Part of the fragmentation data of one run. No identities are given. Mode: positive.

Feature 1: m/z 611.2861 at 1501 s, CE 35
195.097 13
366.228 10
368.166 7
369.192 9
397.251 41
398.278 92
399.275 20
436.293 9
437.157 9
448.211 43
449.239 100
450.246 22
578.305 31
579.268 9

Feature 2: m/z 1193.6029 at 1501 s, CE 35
580.417 43
873.175 78
927.282 8
1039.343 18
1148.935 26
1165.170 100

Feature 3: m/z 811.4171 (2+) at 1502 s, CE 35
666.125 12
680.112 43
680.986 8
722.949 7
727.795 6
736.630 100
737.551 12
788.150 16
793.175 7
801.722 8
1065.568 7
1164.524 16
1165.456 9
1221.533 5

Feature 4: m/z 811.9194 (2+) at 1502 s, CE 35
666.202 10
680.421 55
681.495 7
722.959 14
728.173 7
736.839 100
737.593 31
788.534 19
794.090 7
802.152 9
1066.526 8
1164.581 7
1165.547 18
1222.671 7

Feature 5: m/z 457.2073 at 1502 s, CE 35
151.107 3
191.227 22
209.141 26
394.908 3
397.023 13
410.891 8
420.362 4
421.041 16
425.150 3
438.411 12
439.113 47
440.315 7
440.969 100
441.952 40

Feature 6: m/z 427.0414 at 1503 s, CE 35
278.229 6
395.048 5
408.115 3
409.096 5
410.989 100
411.970 10

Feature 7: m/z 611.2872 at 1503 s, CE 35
195.166 11
196.092 6
366.281 11
369.174 10
397.237 41
398.241 100
399.185 15
436.362 7
437.175 11
448.187 44
449.203 100
450.255 16
578.193 35
579.327 7

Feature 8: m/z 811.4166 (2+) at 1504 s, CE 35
666.098 10
680.113 47
680.966 6
722.709 14
736.591 100
737.520 12
788.054 16
789.155 5
793.476 11
801.662 7
1065.437 6
1164.576 16
1165.537 10
1221.603 7

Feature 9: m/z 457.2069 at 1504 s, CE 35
191.203 29
209.078 14
395.190 4
397.018 11
398.047 5
399.056 5
410.957 6
413.006 3
420.917 16
421.978 6
438.307 8
439.079 92
440.910 100
441.980 35

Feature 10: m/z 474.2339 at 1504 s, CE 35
327.917 13
359.653 18
384.969 16
386.023 25
386.921 14
415.127 17
428.163 31
429.903 16
432.987 20
444.097 14
456.343 100
457.104 89
458.210 39
459.015 24

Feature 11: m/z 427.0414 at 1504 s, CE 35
278.054 9
354.250 2
381.002 3
383.023 3
394.959 8
396.173 2
408.088 5
409.137 5
410.983 100
412.040 6

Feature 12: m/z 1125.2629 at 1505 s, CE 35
864.636 2
994.688 2
995.614 8
996.467 3
1038.776 3
1066.026 34
1066.677 100
1067.778 28
1096.784 3
1106.637 30
1107.652 12

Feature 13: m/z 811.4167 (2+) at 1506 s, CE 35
666.479 9
680.016 52
680.965 10
722.394 7
723.087 9
736.603 100
737.469 23
788.070 18
789.105 7
793.159 6
1065.459 7
1066.549 6
1164.563 15
1165.556 12

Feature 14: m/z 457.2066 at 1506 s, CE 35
191.105 30
209.046 15
395.139 4
396.815 4
411.055 3
421.009 18
438.943 100
440.985 23
442.015 12

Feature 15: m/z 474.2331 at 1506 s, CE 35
217.141 10
312.179 10
368.954 31
370.042 15
385.164 12
386.087 43
428.123 27
430.244 15
432.270 16
433.048 14
438.848 34
455.827 41
456.864 100
458.309 41

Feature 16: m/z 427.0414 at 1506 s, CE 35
278.063 6
351.156 2
380.987 3
383.005 2
391.105 2
395.080 6
396.239 3
407.940 9
408.996 9
410.043 7
410.952 100
412.031 10

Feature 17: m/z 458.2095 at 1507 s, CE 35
209.957 3
397.914 7
398.956 2
399.943 2
411.021 3
412.016 7
422.028 3
425.089 5
427.029 24
434.413 3
439.845 100
441.950 64
442.932 38
443.935 2

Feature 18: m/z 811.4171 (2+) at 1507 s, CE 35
665.811 6
666.504 7
680.117 52
681.092 7
722.409 6
723.070 8
736.584 100
737.505 18
788.122 21
793.611 9
801.660 7
1164.561 18
1165.574 9
1221.548 7

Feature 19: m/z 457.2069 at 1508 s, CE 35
133.130 6
191.165 16
209.055 12
397.136 10
399.091 4
410.972 6
412.846 3
421.031 11
425.038 2
438.980 52
439.913 6
440.953 100
441.952 28
450.904 2

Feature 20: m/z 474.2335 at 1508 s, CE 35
283.301 17
312.363 12
384.906 14
386.035 39
395.127 14
411.108 10
415.317 14
427.956 32
428.957 11
430.170 13
455.997 27
456.842 100
457.820 41
458.907 37

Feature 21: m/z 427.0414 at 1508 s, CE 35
278.345 10
307.128 2
307.857 2
340.834 3
352.247 3
366.232 2
383.039 7
390.955 3
395.123 5
408.156 7
409.131 6
410.960 100
412.018 6

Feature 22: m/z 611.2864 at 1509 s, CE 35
195.107 13
196.185 6
366.233 12
369.188 10
397.241 42
398.240 98
399.196 15
436.238 7
437.163 14
448.170 41
449.200 100
450.268 15
578.268 34
579.372 7

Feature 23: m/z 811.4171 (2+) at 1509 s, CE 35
665.833 7
666.514 8
680.129 50
681.069 8
722.651 10
736.618 100
737.566 16
787.892 10
788.588 11
793.570 8
1065.491 7
1164.517 17
1165.486 10
1221.599 7

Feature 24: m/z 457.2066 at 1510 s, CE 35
191.164 7
209.044 6
396.979 15
399.064 4
410.939 6
413.365 2
420.992 6
425.212 4
438.452 3
439.095 19
440.962 100
441.982 32

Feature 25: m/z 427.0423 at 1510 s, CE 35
278.046 12
287.090 3
337.076 2
369.201 2
381.060 3
383.070 3
391.069 7
395.074 6
396.174 4
408.131 3
409.137 20
410.986 100
411.997 11
412.895 3

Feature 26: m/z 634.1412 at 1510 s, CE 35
219.140 6
348.185 100
380.181 4
422.016 2
492.063 4
494.037 4
525.919 3
543.935 3
587.849 14
598.000 4
615.735 14
618.833 2

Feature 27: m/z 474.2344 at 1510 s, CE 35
312.297 31
368.355 15
385.258 18
386.103 51
387.036 35
391.306 19
403.411 49
428.026 40
430.123 65
432.894 49
456.069 100
457.005 51
458.216 49
465.908 19

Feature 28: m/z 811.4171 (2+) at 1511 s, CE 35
666.045 13
679.794 26
680.532 31
722.695 17
736.562 100
737.525 15
788.117 22
793.210 9
794.213 4
801.752 5
1065.493 10
1164.511 17
1165.539 8
1221.499 6

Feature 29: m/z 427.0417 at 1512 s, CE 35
278.059 12
286.978 5
307.014 4
325.003 3
361.135 4
366.188 3
367.085 4
383.063 4
391.227 9
395.034 9
408.216 6
409.156 18
410.938 100
412.061 10

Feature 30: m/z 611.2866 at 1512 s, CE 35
195.033 14
196.081 8
366.251 12
369.227 10
397.226 40
398.210 100
399.168 20
436.265 8
437.186 13
448.150 44
449.179 99
450.208 19
578.250 34
579.273 9

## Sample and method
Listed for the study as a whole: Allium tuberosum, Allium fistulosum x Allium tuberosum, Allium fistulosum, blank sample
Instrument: LTQ-FT (Thermo Fisher Scientific)
Sample: tissue: leaf; cultivar: Nissatonegi; organism: Allium fistulosum
Data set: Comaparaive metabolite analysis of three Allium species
